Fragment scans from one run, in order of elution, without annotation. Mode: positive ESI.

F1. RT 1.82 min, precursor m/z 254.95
140.92	1.000
176.90	0.619
198.92	0.520
200.93	0.481
218.94	0.983
234.95	0.856
234.95	0.464
235.94	0.552
236.95	0.989
252.95	0.707

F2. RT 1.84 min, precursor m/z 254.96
183.91	0.433
198.92	0.627
200.93	0.840
204.93	0.426
212.92	0.399
216.94	0.498
234.94	0.753
236.95	1.000
252.96	0.392
254.96	0.388

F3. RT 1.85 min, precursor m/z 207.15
105.07	0.964
122.95	0.790
140.96	0.841
158.97	0.761
164.98	0.486
168.96	0.587
176.98	1.000
186.92	0.486
186.97	0.464
194.91	0.688

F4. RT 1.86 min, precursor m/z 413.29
207.15	1.000
292.90	0.460
301.91	0.476
306.89	0.513
310.92	0.418
334.86	0.487
350.88	0.413
352.88	0.566
368.88	0.677
370.89	0.730

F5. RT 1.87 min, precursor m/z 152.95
87.01	0.327
98.00	0.366
116.93	1.000
134.94	0.889
134.97	0.346
135.10	0.726
136.91	0.359
143.49	0.399
151.13	0.353
152.95	0.641

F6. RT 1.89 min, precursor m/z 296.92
97.07	0.604
101.95	0.543
167.92	0.595
203.92	0.672
247.42	0.535
255.89	0.517
260.90	1.000
263.42	0.586
290.90	0.586
296.92	0.681

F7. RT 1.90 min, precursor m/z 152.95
108.03	0.519
109.09	0.527
116.93	0.397
117.94	0.489
118.94	0.374
133.98	0.595
134.94	1.000
135.33	0.466
137.11	0.412
152.95	0.855

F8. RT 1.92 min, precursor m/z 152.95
116.93	0.664
117.93	0.313
118.93	0.304
124.97	0.313
125.01	0.266
133.96	0.262
134.94	1.000
134.97	0.304
136.11	0.313
151.13	0.304

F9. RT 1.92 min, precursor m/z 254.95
134.94	0.557
167.91	0.455
183.92	0.716
185.91	0.631
187.85	0.438
218.94	0.830
230.97	0.432
234.94	0.597
236.95	1.000
254.96	0.761

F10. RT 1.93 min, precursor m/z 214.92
107.46	0.368
116.47	0.503
126.97	0.392
132.92	0.380
133.98	0.825
138.95	1.000
143.99	0.415
164.92	0.421
193.94	0.374
198.01	0.444

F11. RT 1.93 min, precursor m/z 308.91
215.90	0.412
236.91	0.449
239.49	0.396
240.95	0.433
260.92	0.390
263.90	0.417
269.87	0.385
269.92	1.000
289.90	0.465
290.90	0.385

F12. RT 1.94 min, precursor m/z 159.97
88.95	0.523
108.46	0.661
118.94	0.605
126.97	0.633
134.94	1.000
134.98	0.679
140.97	0.560
143.49	0.560
143.99	0.550
159.97	0.569

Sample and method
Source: Homo sapiens
Mass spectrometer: maXis
Preparation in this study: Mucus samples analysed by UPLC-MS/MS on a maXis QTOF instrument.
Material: sinus mucus
Project: CF sinusitis samples
Repository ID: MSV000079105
